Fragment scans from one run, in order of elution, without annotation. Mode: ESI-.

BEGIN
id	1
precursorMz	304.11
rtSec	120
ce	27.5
• 222.06		24
• 223.04		4
• 224.11		100
• 225.19		12
END

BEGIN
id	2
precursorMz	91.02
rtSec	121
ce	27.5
• 58.99		5
• 70.96		6
• 88.91		4
• 91.00		100
END

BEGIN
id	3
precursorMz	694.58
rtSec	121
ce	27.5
• 499.10		6
• 561.08		7
• 583.04		61
• 584.05		12
• 663.57		19
• 664.49		11
• 670.65		11
• 671.45		5
• 676.71		25
• 685.46		100
• 686.50		6
END

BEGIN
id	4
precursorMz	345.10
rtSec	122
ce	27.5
• 263.07		19
• 265.10		100
• 266.20		13
END

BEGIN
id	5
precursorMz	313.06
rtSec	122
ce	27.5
• 233.04		100
• 234.04		12
• 268.02		7
END

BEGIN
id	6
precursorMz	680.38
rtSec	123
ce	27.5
• 194.10		4
• 221.16		3
• 383.24		9
• 407.14		13
• 425.12		16
• 485.19		100
• 486.25		12
• 504.10		3
• 636.33		6
• 661.12		3
• 662.17		7
• 662.95		4
END

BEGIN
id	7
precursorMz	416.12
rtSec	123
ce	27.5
• 205.98		5
• 223.10		15
• 292.15		100
• 336.09		59
• 354.08		9
• 355.16		7
• 372.07		11
• 381.15		7
• 398.03		21
• 399.16		40
END

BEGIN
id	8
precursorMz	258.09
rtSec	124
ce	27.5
• 80.86		7
• 178.02		100
• 179.01		10
END

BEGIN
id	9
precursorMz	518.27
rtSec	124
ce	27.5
• 194.01		100
• 195.08		3
END

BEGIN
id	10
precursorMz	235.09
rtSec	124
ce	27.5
• 73.96		11
• 159.95		100
• 161.05		7
• 191.04		63
• 192.00		4
END

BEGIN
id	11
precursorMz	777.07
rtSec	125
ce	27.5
• 258.03		100
• 518.22		12
• 540.18		7
END

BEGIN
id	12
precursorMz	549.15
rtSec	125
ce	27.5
• 190.07		23
• 191.95		18
• 196.09		21
• 238.01		5
• 284.22		8
• 310.18		14
• 312.07		4
• 327.14		3
• 343.20		22
• 352.11		40
• 353.27		15
• 354.04		82
• 358.12		100
• 387.05		86
• 387.98		4
• 446.07		5
• 490.06		12
• 507.45		3
• 531.30		3
END

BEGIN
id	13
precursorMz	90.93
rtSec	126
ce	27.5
• 58.91		7
• 70.89		6
• 88.92		3
• 90.89		100
END

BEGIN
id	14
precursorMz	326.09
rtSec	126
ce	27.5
• 164.16		17
• 235.99		100
• 266.18		5
• 278.05		55
• 308.10		4
END

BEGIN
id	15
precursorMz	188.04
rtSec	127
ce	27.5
• 144.09		100
END

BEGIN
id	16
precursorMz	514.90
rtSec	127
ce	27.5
• 163.97		5
• 188.00		100
• 236.06		13
• 278.07		4
• 326.05		69
END

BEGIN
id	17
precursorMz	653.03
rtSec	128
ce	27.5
• 236.07		19
• 278.11		8
• 326.06		100
END

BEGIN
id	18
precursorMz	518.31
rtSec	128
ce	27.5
• 188.02		3
• 193.98		100
• 195.13		6
• 323.08		35
• 338.12		3
END

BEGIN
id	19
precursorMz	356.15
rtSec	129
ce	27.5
• 194.01		100
END

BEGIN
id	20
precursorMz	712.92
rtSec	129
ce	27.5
• 356.08		100
END

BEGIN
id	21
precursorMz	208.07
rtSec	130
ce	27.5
• 120.01		11
• 121.00		4
• 146.04		4
• 164.01		100
• 190.02		4
END

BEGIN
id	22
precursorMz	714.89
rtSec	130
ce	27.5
• 356.12		100
• 357.16		5
END

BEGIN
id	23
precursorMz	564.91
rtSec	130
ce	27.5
• 194.13		6
• 356.18		100
END

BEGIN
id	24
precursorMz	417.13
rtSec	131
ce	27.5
• 207.06		7
• 208.16		100
END

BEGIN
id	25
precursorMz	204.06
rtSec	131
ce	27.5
• 115.96		32
• 142.00		14
• 158.03		32
• 159.05		100
• 160.00		12
• 185.95		50
• 204.11		3
END

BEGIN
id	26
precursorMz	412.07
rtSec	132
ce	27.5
• 203.05		100
• 204.08		3
• 207.21		26
• 208.18		75
END

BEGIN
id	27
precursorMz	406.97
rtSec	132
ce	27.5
• 203.20		100
END

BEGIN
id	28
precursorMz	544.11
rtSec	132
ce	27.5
• 203.02		100
END

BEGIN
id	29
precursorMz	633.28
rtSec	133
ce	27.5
• 429.19		100
• 430.15		21
END

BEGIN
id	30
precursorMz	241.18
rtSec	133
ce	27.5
• 197.05		100
• 198.12		11
END

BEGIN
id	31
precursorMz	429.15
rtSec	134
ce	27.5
• 167.07		6
• 203.14		20
• 225.09		100
• 226.08		11
• 298.11		45
• 299.21		11
• 304.09		8
• 399.21		3
• 400.21		18
• 401.20		5
• 412.23		3
END

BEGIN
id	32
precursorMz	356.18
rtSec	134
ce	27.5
• 194.05		100
END

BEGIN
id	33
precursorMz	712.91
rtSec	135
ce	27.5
• 355.02		3
• 356.11		100
END

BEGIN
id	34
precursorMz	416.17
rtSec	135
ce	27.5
• 373.36		6
• 398.18		6
• 399.06		100
END

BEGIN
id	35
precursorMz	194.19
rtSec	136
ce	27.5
• 122.20		17
• 123.00		100
• 124.00		8
• 135.02		24
• 136.23		3
• 152.06		4
• 193.99		48
END

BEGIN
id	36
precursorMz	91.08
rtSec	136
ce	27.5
• 58.93		5
• 70.91		7
• 89.03		6
• 90.95		100
END

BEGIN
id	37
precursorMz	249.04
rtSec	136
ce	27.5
• 112.95		4
• 130.90		100
• 174.05		9
• 205.09		3
END

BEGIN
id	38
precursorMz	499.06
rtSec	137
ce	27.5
• 249.11		100
END

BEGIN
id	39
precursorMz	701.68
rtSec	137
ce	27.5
• 567.87		5
• 568.56		6
• 581.06		4
• 589.94		64
• 590.83		9
• 670.60		30
• 671.40		6
• 677.66		19
• 683.53		18
• 684.34		7
• 692.48		100
• 693.39		4
END

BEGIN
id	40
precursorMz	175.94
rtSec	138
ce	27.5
• 116.99		1
• 133.13		1
• 147.89		8
• 149.02		1
• 156.99		1
• 175.89		100
END

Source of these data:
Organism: Rattus norvegicus
Instrument: Thermo Q Exactive Orbitrap
This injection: method: negative mode, reversed phase C18-PFP; material: brain tissue; chromatography: Reversed phase; ACE Excel 2 C18-PFP (100 x 2.1mm, 2um)
Title: Cocaine administration and withdrawal
